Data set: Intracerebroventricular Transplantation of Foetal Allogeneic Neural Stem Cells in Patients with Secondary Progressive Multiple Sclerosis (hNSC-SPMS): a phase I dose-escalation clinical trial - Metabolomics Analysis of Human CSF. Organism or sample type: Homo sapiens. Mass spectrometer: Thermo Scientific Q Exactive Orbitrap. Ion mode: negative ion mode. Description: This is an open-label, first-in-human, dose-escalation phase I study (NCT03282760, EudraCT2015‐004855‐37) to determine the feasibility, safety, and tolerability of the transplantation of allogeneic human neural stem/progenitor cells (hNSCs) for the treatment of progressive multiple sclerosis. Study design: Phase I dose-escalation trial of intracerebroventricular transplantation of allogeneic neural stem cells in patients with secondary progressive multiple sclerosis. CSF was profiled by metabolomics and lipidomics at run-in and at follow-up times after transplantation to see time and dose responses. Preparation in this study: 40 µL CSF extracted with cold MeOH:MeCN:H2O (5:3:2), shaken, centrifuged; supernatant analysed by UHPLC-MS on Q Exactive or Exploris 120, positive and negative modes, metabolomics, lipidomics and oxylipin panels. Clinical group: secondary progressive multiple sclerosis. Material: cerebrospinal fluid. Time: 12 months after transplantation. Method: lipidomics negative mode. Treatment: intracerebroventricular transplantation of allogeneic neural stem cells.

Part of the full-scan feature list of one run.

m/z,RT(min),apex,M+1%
195.0770,1.92,1.0e4,-
159.0555,1.92,1.0e4,-
142.0192,1.92,1.0e4,-
489.2496,1.92,1.2e4,-
231.1431,1.92,1.1e4,-
247.1201,1.92,1.0e4,-
239.2014,1.92,1.0e4,-
294.1461,1.92,8.2e3,-
351.0160,1.93,9.1e3,-
519.1033,1.94,1.1e4,-
145.0760,1.94,1.0e4,-
139.0502,1.94,8.6e3,-
432.3048,1.95,1.4e4,-
283.2283,1.95,1.2e4,-
144.0556,1.95,9.4e3,-
129.0545,1.95,8.6e3,-
307.1918,1.95,5.1e4,26
391.0197,1.95,2.8e4,-
198.0767,1.95,1.2e4,-
390.2945,1.95,8.1e3,-
498.0934,1.96,1.4e4,-
255.1717,1.96,1.4e4,-
235.1089,1.96,8.9e3,-
169.0611,1.97,8.4e3,-
409.2359,1.97,2.5e4,-
295.2284,1.97,1.3e4,-
469.0877,1.98,7.9e4,47
152.9671,1.98,6.0e4,-
247.0313,1.98,5.5e4,-
425.0709,1.98,5.4e4,-
225.0617,1.98,5.1e4,-
210.0705,1.98,4.7e4,-
424.0747,1.98,3.2e4,-
309.1747,1.98,3.0e4,-
168.0189,1.98,2.0e4,-
259.1200,1.98,1.8e4,-
527.0207,1.98,1.6e4,-
136.9720,1.98,1.5e4,-
387.0975,1.99,9.8e4,26
247.0439,1.99,5.8e4,-
433.1027,1.99,3.1e4,-
133.9847,1.99,2.8e4,-
359.0134,1.99,2.3e4,-
151.9874,1.99,2.3e4,-
345.0685,1.99,1.9e4,-
310.1780,1.99,1.8e4,-
455.0714,1.99,1.8e4,-
171.0191,1.99,1.6e4,-
419.0508,2.00,7.4e4,39
457.0643,2.00,6.6e4,-
208.9754,2.00,4.8e4,-
345.0325,2.00,4.2e4,-
595.1012,2.00,4.0e4,-
169.0337,2.00,3.4e4,-
232.9245,2.00,3.2e4,-
397.0661,2.00,2.7e4,-
477.0934,2.00,2.6e4,-
279.1639,2.00,2.6e4,-
746.1384,2.00,2.1e4,-
478.2534,2.00,2.1e4,-
134.0460,2.00,1.8e4,-
215.0047,2.00,1.4e4,-
253.1198,2.00,1.2e4,-
505.0518,2.01,1.1e5,32
159.9462,2.01,1.0e5,-
319.0334,2.01,9.7e4,-
453.0729,2.01,9.3e4,-
429.0469,2.01,9.1e4,32
226.9866,2.01,9.0e4,-
304.9647,2.01,8.7e4,-
316.0577,2.01,7.8e4,-
578.3468,2.01,7.4e4,48
179.9059,2.01,7.2e4,-
244.9974,2.01,6.3e4,-
509.0102,2.01,5.9e4,-
173.0243,2.01,4.8e4,-
379.0005,2.01,4.6e4,-
509.0643,2.01,4.6e4,-
488.1086,2.01,4.1e4,-
154.9464,2.01,4.1e4,-
493.1243,2.01,3.5e4,-
284.9919,2.01,3.4e4,-
472.0666,2.01,3.0e4,-
473.0637,2.01,2.9e4,-
602.3469,2.01,2.9e4,-
566.9561,2.01,2.9e4,-
239.0233,2.01,2.8e4,-
228.9659,2.01,2.7e4,-
266.9628,2.01,2.7e4,-
301.0314,2.01,2.3e4,-
465.0933,2.01,2.3e4,-
158.8590,2.01,2.2e4,-
361.0812,2.01,2.0e4,-
581.1036,2.01,2.0e4,-
173.1175,2.01,2.0e4,-
229.1093,2.01,1.7e4,-
431.0878,2.01,1.7e4,-
178.5039,2.01,1.5e4,-
381.0534,2.01,1.3e4,-
479.1088,2.02,6.9e4,-
471.0662,2.02,5.4e4,-
137.0264,2.02,3.9e4,-
367.2127,2.02,3.5e4,-
184.0973,2.02,3.4e4,-
507.1393,2.02,2.9e4,-
219.1136,2.02,2.8e4,-
241.1558,2.02,2.7e4,-
548.9620,2.02,2.2e4,-
213.0253,2.02,2.0e4,-
550.9617,2.02,1.9e4,-
242.1397,2.02,1.7e4,-
549.9614,2.02,1.6e4,-
353.2006,2.02,3.0e4,-
195.0145,2.02,2.9e4,-
221.1544,2.02,2.8e4,-
281.0157,2.02,2.2e4,-
597.1002,2.02,2.0e4,-
235.1450,2.02,2.0e4,-
241.1193,2.02,1.9e4,-
351.0523,2.02,1.9e4,-
149.0595,2.02,1.8e4,-
389.8789,2.03,7.5e4,-
165.2614,2.03,6.2e4,-
313.6575,2.03,5.0e4,-
388.2721,2.03,4.4e4,-
297.5822,2.03,4.0e4,-
312.4974,2.03,2.9e4,-
296.5103,2.03,2.3e4,-
264.9833,2.03,2.1e4,-
437.0253,2.03,1.7e4,-
187.0871,2.03,1.6e4,-
272.1507,2.03,1.4e4,-
129.0546,2.03,1.4e4,-
229.1442,2.03,1.3e4,-
227.1652,2.04,3.5e4,-
214.1890,2.04,1.9e4,-
633.1757,2.04,1.1e4,-
291.2005,2.05,5.8e4,-
194.1180,2.05,1.8e4,-
281.1510,2.05,1.5e4,-
132.0443,2.05,1.5e4,-
226.1195,2.05,1.3e4,-
215.1286,2.05,1.3e4,-
223.1448,2.05,7.7e4,-
209.0929,2.05,1.9e4,-
133.0395,2.05,1.4e4,-
270.2523,2.05,1.3e4,-
167.0898,2.06,2.2e4,-
196.1086,2.06,1.7e4,-
213.1241,2.06,1.7e4,-
199.1083,2.06,1.6e4,-
202.0289,2.06,4.3e4,-
280.1669,2.06,1.9e4,-
490.9999,2.06,1.5e4,-
144.0655,2.06,1.4e4,-
203.0931,2.06,1.4e4,-
321.2106,2.07,7.6e4,20
174.1128,2.07,2.1e4,-
329.0735,2.07,1.9e4,-
225.1604,2.07,1.9e4,-
288.1819,2.07,1.7e4,-
182.0928,2.07,1.7e4,-
144.1019,2.07,1.5e4,-
156.8939,2.07,1.3e4,-
264.1356,2.07,1.2e4,-
247.1702,2.08,2.3e4,-
257.2397,2.08,2.2e4,-
238.1447,2.08,1.8e4,-
284.1700,2.08,1.7e4,-
315.0220,2.09,2.7e4,-
227.1399,2.09,2.0e4,-
417.3223,2.09,2.0e4,-
198.1243,2.09,1.5e4,-
157.0609,2.09,1.5e4,-
245.1507,2.09,1.4e4,-
261.1358,2.09,1.4e4,-
226.1082,2.09,1.3e4,-
229.1092,2.09,1.2e4,-
140.0706,2.09,1.0e5,-
674.1838,2.09,6.4e4,40
251.1402,2.09,1.8e4,-
301.1669,2.09,1.6e4,-
205.1090,2.09,1.5e4,-
526.2528,2.09,1.2e4,-
284.9744,2.09,1.1e4,-
388.1558,2.10,8.8e4,-
540.3309,2.10,2.6e4,-
210.1132,2.10,2.1e4,-
162.0664,2.10,1.7e4,-
250.1198,2.10,1.6e4,-
510.0102,2.10,1.5e4,-
244.1555,2.10,1.4e4,-
277.2176,2.11,3.4e4,-
632.1730,2.11,2.5e4,-
480.3096,2.11,2.4e4,-
238.1560,2.11,1.5e4,-
192.0773,2.11,1.3e4,-
179.0706,2.11,1.3e4,-
197.1541,2.11,1.1e4,-
259.1196,2.12,3.4e4,-
281.2491,2.12,3.2e4,-
421.1873,2.12,1.5e4,-
162.0189,2.12,1.1e4,-
216.1237,2.13,2.1e4,-
498.0935,2.13,1.4e4,-
232.1091,2.13,1.3e4,-
375.1816,2.14,2.8e4,-
327.0944,2.14,2.2e4,-
466.1117,2.14,1.7e4,-
260.1406,2.14,1.5e4,-
180.0772,2.14,1.4e4,-
434.0127,2.14,1.1e4,-
378.1570,2.14,2.0e4,-
270.2523,2.14,1.3e4,-
267.1717,2.15,2.2e4,-
573.0910,2.15,1.7e4,-
169.0862,2.15,1.2e4,-
257.1759,2.15,1.2e4,-
580.3624,2.16,6.3e4,-
379.0006,2.16,3.5e4,-
600.1104,2.16,2.3e4,-
503.0309,2.16,2.1e4,-
148.0506,2.16,1.4e4,-
235.1088,2.16,1.2e4,-
197.1177,2.16,1.1e4,-
433.2365,2.17,5.0e4,-
154.0975,2.17,1.8e4,-
409.2360,2.17,1.7e4,-
341.2081,2.17,1.5e4,-
171.0192,2.17,1.4e4,-
635.0371,2.17,7.0e4,42
662.0561,2.17,3.7e4,-
525.0411,2.17,3.0e4,-
457.2366,2.17,2.3e4,-
746.1382,2.17,2.0e4,-
301.1445,2.17,1.9e4,-
156.1020,2.17,1.3e4,-
179.1183,2.17,1.2e4,-
327.2332,2.18,7.2e4,-
439.0686,2.18,5.3e4,-
441.0655,2.18,3.3e4,-
663.0568,2.18,2.6e4,-
257.1509,2.18,1.9e4,-
664.0546,2.18,1.9e4,-
250.1450,2.18,1.6e4,-
407.0859,2.19,3.4e4,-
424.0742,2.19,2.9e4,-
305.2159,2.19,2.5e4,-
374.1001,2.19,2.0e4,-
200.1287,2.19,1.7e4,-
530.0495,2.19,1.6e4,-
211.1448,2.21,4.2e4,-
149.0594,2.21,2.9e4,-
499.0720,2.22,1.1e5,36
335.5739,2.22,8.8e4,-
321.0627,2.22,6.8e4,-
242.0384,2.22,6.3e4,-
242.1760,2.22,6.1e4,-
526.0908,2.22,6.0e4,-
271.2282,2.22,5.7e4,-
333.1383,2.22,4.5e4,-
470.0886,2.22,3.8e4,-
464.0594,2.22,2.5e4,-
164.9797,2.22,1.8e4,-
223.1199,2.23,1.1e5,-
238.6773,2.23,7.8e4,-
223.6759,2.23,7.7e4,-
224.6705,2.23,6.4e4,-
261.0418,2.23,6.0e4,-
243.0357,2.23,5.4e4,-
595.1225,2.23,4.8e4,-
603.0570,2.23,4.0e4,-
224.1285,2.23,3.8e4,-
284.9744,2.23,3.7e4,-
307.0350,2.23,3.6e4,-
390.8833,2.23,3.6e4,-
165.0985,2.23,3.4e4,-
279.1718,2.23,3.1e4,-
232.9241,2.23,3.1e4,-
214.1445,2.23,2.9e4,-
126.9038,2.23,2.3e4,-
168.0657,2.23,2.3e4,-
303.2332,2.24,9.6e4,-
223.1224,2.24,8.7e4,-
463.0957,2.24,8.1e4,-
595.1013,2.24,8.1e4,-
152.0049,2.24,7.6e4,-
388.2822,2.24,5.9e4,-
436.2059,2.24,4.0e4,-
172.0971,2.24,3.8e4,-
455.0712,2.24,3.1e4,-
581.1039,2.24,2.9e4,-
185.1176,2.25,4.1e4,-
565.0186,2.25,3.7e4,-
465.0930,2.25,2.9e4,-
141.0658,2.26,3.7e4,-
143.1067,2.26,3.6e4,-
303.0028,2.26,3.6e4,-
132.0555,2.26,1.8e4,-
130.0398,2.26,3.5e4,-
283.0290,2.27,3.4e4,-
409.2358,2.27,2.7e4,-
188.0824,2.27,2.4e4,-
477.0929,2.27,2.3e4,-
613.0759,2.28,5.0e4,-
225.1855,2.28,3.7e4,-
596.1020,2.28,3.2e4,-
284.1622,2.28,3.1e4,-
197.0928,2.28,3.1e4,-
301.1442,2.28,2.7e4,-
194.9051,2.28,2.2e4,-
391.0203,2.28,7.8e4,-
269.1511,2.28,6.5e4,-
299.2593,2.28,5.7e4,-
202.0982,2.28,2.9e4,-
509.0827,2.29,5.4e4,-
508.0856,2.30,9.2e4,-
164.8204,2.30,7.9e4,-
188.1286,2.30,3.3e4,-
219.1135,2.30,3.0e4,-
169.0861,2.30,2.0e4,-
423.0739,2.31,1.1e5,33
433.1024,2.31,8.6e4,-
207.0873,2.31,5.4e4,-
168.0189,2.31,3.0e4,-
266.9628,2.31,2.3e4,-
152.9847,2.31,2.0e4,-
165.8152,2.31,1.9e4,-
152.9671,2.31,1.2e5,-
247.0441,2.31,9.1e4,-
211.0460,2.31,8.4e4,-
225.0615,2.31,8.3e4,-
247.0313,2.31,6.8e4,-
169.0336,2.31,6.8e4,-
153.0022,2.31,6.5e4,-
147.0293,2.31,6.2e4,-
133.9847,2.31,5.8e4,-
179.0194,2.31,5.4e4,-
195.0145,2.31,4.4e4,-
271.0133,2.31,4.1e4,-
255.1965,2.31,3.7e4,-
189.0067,2.31,3.4e4,-
156.0657,2.31,2.1e4,-
144.0655,2.31,2.1e4,-
175.0868,2.31,1.8e4,-
162.8926,2.31,1.8e4,-
431.1238,2.32,4.9e4,-
151.9873,2.32,3.7e4,-
136.9720,2.32,3.4e4,-
137.0264,2.32,3.0e4,-
270.2157,2.32,2.9e4,-
169.0160,2.32,2.3e4,-
297.2437,2.33,9.5e4,-
287.0448,2.33,7.1e4,-
602.3467,2.33,6.5e4,-
202.0291,2.33,5.6e4,-
473.1092,2.33,4.1e4,-
655.0688,2.33,3.6e4,-
227.1075,2.33,2.5e4,-
200.1731,2.33,2.1e4,-
208.9756,2.34,1.1e5,-
479.1087,2.34,1.1e5,43
305.9641,2.34,1.0e5,-
579.0694,2.34,9.9e4,-
244.9974,2.34,9.3e4,-
471.0657,2.34,8.2e4,-
274.9720,2.34,7.7e4,-
507.1392,2.34,7.1e4,-
359.0478,2.34,7.0e4,-
154.9463,2.34,6.2e4,-
488.1085,2.34,6.0e4,-
434.0124,2.34,6.0e4,-
491.0904,2.34,5.3e4,-
234.9758,2.34,5.1e4,-
493.1246,2.34,5.0e4,-
168.1020,2.34,4.9e4,-
302.0227,2.34,4.5e4,-
180.1022,2.34,3.6e4,-
388.8647,2.34,3.1e4,-
1357.2510,2.34,2.9e4,-
234.1248,2.34,2.4e4,-
204.1140,2.34,2.1e4,-
179.0705,2.34,1.8e4,-
531.0462,2.35,1.0e5,54
345.0320,2.35,9.5e4,-
453.0378,2.35,8.8e4,-
517.0304,2.35,7.5e4,-
582.0499,2.35,6.8e4,118
583.0488,2.35,6.2e4,-
527.0207,2.35,5.6e4,-
306.9614,2.35,5.4e4,-
453.0927,2.35,5.3e4,-
490.9986,2.35,4.9e4,-
731.0663,2.35,4.5e4,-
299.0508,2.35,4.2e4,-
151.0502,2.35,3.0e4,-
211.1333,2.35,1.9e4,-
603.0898,2.36,1.0e5,-
323.2204,2.36,5.8e4,-
439.0766,2.36,4.5e4,-
